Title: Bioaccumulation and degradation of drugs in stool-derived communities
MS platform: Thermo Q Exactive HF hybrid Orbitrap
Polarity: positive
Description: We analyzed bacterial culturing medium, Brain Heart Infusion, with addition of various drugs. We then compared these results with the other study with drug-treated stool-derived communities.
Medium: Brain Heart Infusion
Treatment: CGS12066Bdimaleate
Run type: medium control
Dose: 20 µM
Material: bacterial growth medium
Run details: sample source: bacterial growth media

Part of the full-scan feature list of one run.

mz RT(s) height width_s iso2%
224.1284 115 5.6e5 5 -
431.2656 115 5.3e5 4 -
312.1304 115 5.0e5 3 -
581.3666 115 4.8e5 3 -
239.1503 115 4.5e5 3 -
84.1264 115 4.0e5 2 -
369.2138 115 3.4e5 4 -
554.2134 115 3.3e5 3 -
365.1823 116 3.8e6 3 -
134.0715 116 2.0e6 3 -
206.0848 116 2.0e6 3 -
128.1072 116 1.7e6 4 -
324.0644 116 1.3e6 5 -
479.2119 116 1.3e6 3 -
479.2618 116 1.2e6 3 -
203.0486 116 8.3e5 4 -
511.1492 116 6.6e5 3 -
275.1393 116 6.6e5 7 -
202.1804 116 5.8e5 3 -
188.1394 116 4.8e5 3 -
339.1665 116 4.5e5 4 -
103.0546 116 4.3e5 4 -
590.3297 116 4.1e5 2 -
406.1973 116 4.0e5 3 -
346.1975 116 4.0e5 4 -
80.0251 116 3.9e5 10 -
269.1320 116 3.6e5 5 -
138.0915 116 3.7e6 3 -
222.1715 116 3.0e6 3 -
427.2191 116 1.8e6 4 -
205.0643 116 1.7e6 3 -
366.2025 116 8.5e5 3 -
230.1158 116 6.0e5 3 -
115.0869 116 5.8e5 5 -
322.1874 116 4.8e5 2 -
641.3293 116 4.2e5 3 -
251.1006 116 3.7e5 4 -
158.1541 116 3.5e5 15 -
473.2766 116 3.6e6 3 -
544.2409 116 2.3e6 3 -
190.1075 116 2.1e6 7 15
221.1034 116 1.5e6 3 -
141.0660 116 6.0e5 6 -
573.3033 116 5.6e5 3 -
146.1289 116 5.5e5 3 -
701.3873 116 4.8e5 3 -
265.1184 116 3.9e5 6 -
588.3759 116 3.7e5 3 -
449.2011 116 3.6e5 3 -
125.0712 117 4.1e6 4 9
203.1028 117 2.8e6 4 -
303.1706 117 2.2e6 5 -
262.0977 117 1.6e6 2 -
264.1345 117 1.6e6 5 -
392.2548 117 1.3e6 4 -
475.2927 117 1.2e6 5 -
151.0867 117 1.1e6 3 -
295.1291 117 9.5e5 3 -
194.1290 117 6.7e5 3 -
114.0552 117 6.0e5 5 -
572.3660 117 6.0e5 2 -
228.1344 117 5.3e5 3 -
443.3233 117 4.3e5 5 -
631.2520 117 4.3e5 2 -
242.1864 117 1.3e6 3 -
604.3346 117 9.1e5 3 -
60.0580 117 7.3e5 9 -
230.1865 117 6.9e5 3 -
193.0973 117 5.9e5 4 -
245.1285 117 5.8e5 4 -
574.2873 117 5.2e5 2 -
248.1396 117 4.8e5 7 -
150.0663 117 4.4e5 2 -
330.1815 117 4.3e5 3 -
428.2506 117 4.0e5 3 -
400.2560 117 3.3e5 2 -
172.1082 118 2.3e6 2 -
60.0643 118 2.3e6 8 -
239.1755 118 2.1e6 2 -
402.3078 118 1.9e6 3 -
175.0867 118 1.8e6 2 -
283.1290 118 9.1e5 2 -
318.2177 118 7.0e5 2 -
259.1039 118 6.7e5 2 -
184.0970 118 5.9e5 2 -
160.1333 118 4.9e5 5 -
275.1602 118 4.3e5 8 -
553.3792 118 4.2e5 8 -
246.1336 118 3.9e5 6 -
218.0925 118 3.9e5 5 -
512.2873 118 3.7e5 7 -
225.0848 118 3.7e5 3 -
248.1606 118 3.6e5 3 -
211.1192 118 1.3e6 2 -
117.1025 118 8.7e5 3 -
75.0688 118 5.2e5 2 -
84.0561 118 5.2e5 2 -
208.1557 118 4.6e5 2 -
280.9957 118 4.0e5 6 -
313.1548 119 1.3e6 4 -
298.1148 119 9.2e5 3 -
138.1027 119 8.1e5 2 -
147.0553 119 8.0e5 3 -
177.1387 119 5.0e5 3 -
285.1348 119 4.3e6 2 -
169.0973 119 4.0e6 2 -
200.0919 119 2.0e6 4 -
109.0763 119 1.6e6 3 -
303.1342 119 1.2e6 2 -
552.3760 119 9.7e5 7 -
390.1761 119 4.3e5 3 -
309.2034 119 4.0e5 2 -
259.1444 119 3.6e5 5 -
223.1554 119 3.6e5 3 -
252.1475 119 3.0e6 2 -
264.1708 119 2.9e6 3 -
131.0948 119 2.8e6 2 -
62.7869 119 2.7e6 2 -
594.3976 119 2.1e6 2 -
62.7879 119 2.1e6 2 -
441.3075 119 1.8e6 5 -
299.1967 119 1.4e6 3 -
100.0509 119 1.2e6 2 -
351.0752 119 9.0e5 2 -
473.3455 119 8.7e5 2 -
221.0921 119 8.4e5 4 -
273.1323 119 6.4e5 2 -
130.5144 119 3.8e5 2 -
231.1452 119 3.7e5 3 -
760.4236 119 3.7e5 2 -
555.3333 119 3.6e5 4 -
129.6826 119 3.5e5 2 -
746.4201 120 4.0e6 2 9
169.0609 120 1.7e6 2 -
186.0874 120 1.5e6 2 -
625.3671 120 1.0e6 2 -
110.0716 120 9.5e5 2 -
215.0485 120 9.5e5 5 -
541.3353 120 6.5e5 3 -
81.0452 120 4.9e5 3 -
219.1241 120 4.7e5 2 -
148.1081 120 4.4e5 5 -
291.1163 120 3.8e5 2 -
413.2032 120 3.7e5 5 -
172.0717 120 3.6e5 2 -
370.2087 120 1.9e6 2 -
518.2589 120 1.5e6 2 -
196.0969 120 1.3e6 2 -
273.1599 120 9.6e5 2 -
99.0557 120 9.1e5 2 -
144.1020 120 6.9e5 10 -
534.2331 120 5.9e5 2 -
198.1602 120 5.1e5 4 -
390.2236 120 4.9e5 2 -
358.1873 120 4.7e5 2 -
155.0453 120 4.2e5 2 -
184.1445 120 3.5e5 3 -
550.1967 120 3.5e5 3 -
139.0867 121 4.7e6 3 -
247.1190 121 1.8e6 2 -
362.1936 121 1.7e6 3 -
239.1392 121 1.6e6 3 -
627.3171 121 1.4e6 2 -
210.1126 121 1.4e6 3 -
333.1812 121 1.1e6 2 -
252.1694 121 8.1e5 3 -
429.3074 121 7.3e5 3 -
572.3455 121 6.3e5 2 -
588.4335 121 6.1e5 2 -
271.1441 121 5.6e5 2 -
128.0708 121 5.6e5 17 -
116.1073 121 5.4e5 4 -
217.1297 121 5.2e5 2 -
215.1026 121 5.0e5 5 -
871.4924 121 4.6e5 3 -
470.2618 121 4.3e5 6 -
199.1191 121 4.0e5 2 -
241.1006 121 3.9e5 5 -
837.5075 121 3.5e5 2 -
495.3292 121 3.3e5 3 -
740.4558 121 3.5e6 2 12
200.1031 121 3.1e6 2 -
554.3303 121 8.0e5 4 -
671.4132 121 7.2e5 3 -
310.1876 121 6.8e5 2 -
120.0657 121 6.6e5 19 -
366.2253 121 6.5e5 2 -
607.3197 121 5.1e5 2 -
803.4416 121 4.2e5 2 -
148.0605 121 3.6e5 7 -
223.0938 121 4.1e6 2 -
419.2151 121 2.6e6 2 -
163.1231 121 1.3e6 3 -
113.0479 121 4.9e5 2 -
453.2822 121 4.2e5 2 -
489.3651 122 3.7e6 3 -
216.0981 122 2.3e6 4 -
131.1181 122 1.9e6 4 -
61.2958 122 1.7e6 3 -
61.2969 122 1.2e6 3 -
328.1657 122 1.1e6 2 -
374.1713 122 1.1e6 4 -
246.1834 122 1.0e6 3 -
561.3131 122 9.2e5 3 -
584.3224 122 9.0e5 2 -
267.1685 122 7.3e5 3 -
345.1109 122 6.6e5 3 -
152.0707 122 5.1e5 2 -
717.4568 122 4.9e5 3 -
303.2392 122 3.0e6 3 -
318.1380 122 1.3e6 7 -
531.3294 122 7.9e5 2 -
166.1340 122 7.1e5 4 -
692.3981 122 7.1e5 2 -
644.4132 122 7.0e5 3 -
332.2080 122 6.2e5 2 -
240.1019 122 5.9e5 2 -
319.1851 122 5.6e5 2 -
408.2471 122 5.5e5 8 -
207.1130 122 5.2e5 5 -
137.0711 122 4.8e5 3 -
165.1136 122 4.7e5 3 -
199.0715 122 4.3e5 5 -
118.3172 122 3.4e5 2 -
452.2507 123 1.8e6 5 -
228.1708 123 1.4e6 2 -
540.3760 123 1.2e6 2 -
348.1557 123 8.2e5 2 -
327.2392 123 8.1e5 2 -
491.2867 123 7.2e5 5 -
60.0579 123 5.7e5 3 -
244.0970 123 5.0e5 2 -
417.2497 123 4.7e5 3 -
259.1290 123 4.3e5 5 -
434.2766 123 4.2e5 8 -
400.2919 123 4.2e5 2 -
98.8299 123 4.1e5 4 -
308.1971 123 4.0e5 3 -
251.1139 123 3.5e5 2 -
378.2391 123 3.4e6 3 -
445.2449 123 1.5e6 4 -
401.2761 123 1.1e6 3 -
303.1341 123 8.8e5 2 -
496.3242 123 8.3e5 3 -
126.0776 123 5.8e5 2 -
523.3609 123 5.0e5 2 -
436.2921 123 3.5e5 2 -
385.2087 123 3.4e5 6 -
498.3291 123 1.7e6 3 -
249.0906 123 1.3e6 2 -
232.1183 123 1.3e6 3 -
158.0813 123 7.6e5 6 -
101.0713 123 6.6e5 8 -
228.0979 123 5.7e5 3 -
392.1820 123 5.7e5 3 -
233.0591 123 5.1e5 4 -
194.0926 124 4.6e6 2 -
268.1293 124 2.1e6 2 -
213.1235 124 1.2e6 3 -
301.2487 124 5.2e5 2 -
324.1455 124 5.1e5 2 -
243.0800 124 4.5e5 3 -
435.2607 124 4.0e5 3 -
140.0707 124 3.2e6 2 -
211.1442 124 2.4e6 3 -
113.0712 124 1.8e6 2 -
174.1238 124 1.5e6 2 -
192.0872 124 1.4e6 3 -
155.1180 124 1.4e6 2 -
151.0867 124 1.1e6 2 -
359.2080 124 7.1e5 2 -
154.1089 124 6.4e5 2 -
273.1446 124 5.3e5 4 -
678.4193 124 5.1e5 3 -
684.3721 124 4.9e5 2 -
157.0972 124 4.4e5 3 -
240.1232 124 4.3e5 2 -
252.1092 124 3.5e5 2 -
171.1129 125 3.2e6 2 -
210.1126 125 1.9e6 3 -
239.0850 125 1.4e6 3 -
282.1926 125 1.3e6 2 -
238.1189 125 1.0e6 2 -
270.2178 125 9.9e5 2 -
415.2918 125 9.3e5 4 -
532.3137 125 8.5e5 3 -
414.2236 125 8.2e5 2 -
106.0866 125 7.9e5 2 -
185.1286 125 7.2e5 4 -
708.4297 125 5.9e5 3 -
285.1553 125 5.3e5 2 -
172.1082 125 4.9e5 4 -
150.0663 125 4.8e5 2 -
126.0915 125 4.6e5 2 -
288.1013 125 3.5e5 2 -
149.1075 125 3.4e5 3 -
314.0919 125 4.3e6 2 -
273.1270 125 2.7e6 2 -
377.1458 125 2.5e6 2 -
60.0643 125 1.8e6 11 -
319.1656 125 1.4e6 3 -
172.0969 125 1.4e6 2 -
143.1180 125 8.3e5 3 -
251.1390 125 5.9e5 3 -
313.1436 125 5.8e5 26 -
60.0579 125 4.9e5 5 -
355.1868 125 4.2e5 7 -
459.2633 125 4.1e5 5 -
388.2921 126 1.5e6 3 -
176.1282 126 1.2e6 2 -
252.1822 126 1.2e6 2 -
147.0765 126 8.2e5 2 -
337.2236 126 7.8e5 3 -
447.2607 126 6.6e5 8 -
643.3819 126 4.8e5 2 -
132.1132 126 4.3e6 2 -
199.1442 126 1.3e6 4 -
215.1392 126 1.0e6 3 -
159.1129 126 1.0e6 3 -
218.1389 126 7.0e5 2 -
247.1290 126 6.2e5 5 -
280.1659 126 5.9e5 2 -
154.0976 126 5.2e5 2 -
511.2515 126 4.0e5 2 -
271.1079 126 3.8e5 1 -
102.0553 126 3.4e5 16 -
269.0883 126 4.1e6 3 -
485.3451 126 3.2e6 3 -
564.3507 126 2.4e6 2 -
739.4145 126 1.3e6 2 -
213.0873 126 1.1e6 3 -
256.2023 126 1.1e6 2 -
673.3194 126 7.8e5 3 -
226.1549 126 6.5e5 2 -
214.1550 126 3.8e5 4 -
407.2389 127 3.4e6 3 -
231.1166 127 2.7e6 8 -
503.1998 127 2.6e6 2 -
110.0714 127 2.2e6 3 -
629.3570 127 1.8e6 5 -
443.2504 127 1.5e6 3 -
449.2743 127 1.0e6 3 -
82.0534 127 1.0e6 2 -
576.3507 127 9.9e5 3 -
207.1240 127 8.1e5 3 -
431.2324 127 7.1e5 5 -
273.0746 127 7.1e5 2 -
465.2481 127 6.9e5 2 -
249.1601 127 5.8e5 4 -
134.1177 127 5.7e5 2 -
293.2335 127 4.8e5 2 -
205.0971 127 4.8e5 4 -
84.0449 127 4.6e5 2 -
81.0458 127 4.6e5 2 -
69.7058 127 4.2e5 4 -
722.3977 127 4.1e5 2 -
305.1501 127 3.8e5 3 -
217.1077 127 3.3e5 4 -
562.3354 127 1.9e6 2 -
271.1649 127 1.1e6 3 -
261.1448 127 5.8e5 5 -
149.0235 127 4.1e5 22 -
210.1236 127 3.5e5 5 -
156.8352 127 3.5e5 4 -
238.1916 128 2.1e6 3 -
150.0776 128 1.1e6 2 -
649.3325 128 1.1e6 4 -
69.7047 128 6.1e5 4 -
386.2762 128 5.8e5 5 -
282.1816 128 4.8e5 3 -
665.3054 128 4.5e5 3 -
387.2602 128 3.9e5 3 -
156.8386 128 3.6e5 4 -
357.2287 128 4.6e6 2 -
140.0899 128 4.3e6 2 -
83.0496 128 3.3e6 2 -
195.1607 128 3.0e6 2 -
169.0972 128 2.8e6 2 -
344.1819 128 2.0e6 2 -
207.1130 128 1.0e6 3 -
694.4136 128 1.0e6 2 -
271.1893 128 1.0e6 2 -
287.1713 128 9.2e5 2 -
790.4135 128 8.9e5 7 -
314.1788 128 7.9e5 4 -
137.0711 128 7.1e5 2 -
350.2073 128 7.0e5 3 -
544.3131 128 7.0e5 2 -
394.2340 128 6.2e5 5 -
233.1034 128 6.0e5 2 -
226.1186 128 4.6e5 3 -
538.2749 128 4.1e5 5 -
304.1768 128 3.9e6 2 -
324.1456 128 3.2e6 2 -
224.1759 128 2.5e6 2 -
297.1269 128 2.1e6 2 -
67.5474 128 7.5e5 3 -
273.1449 128 5.5e5 4 -
67.5485 128 5.1e5 2 -
589.3442 128 4.2e5 2 -
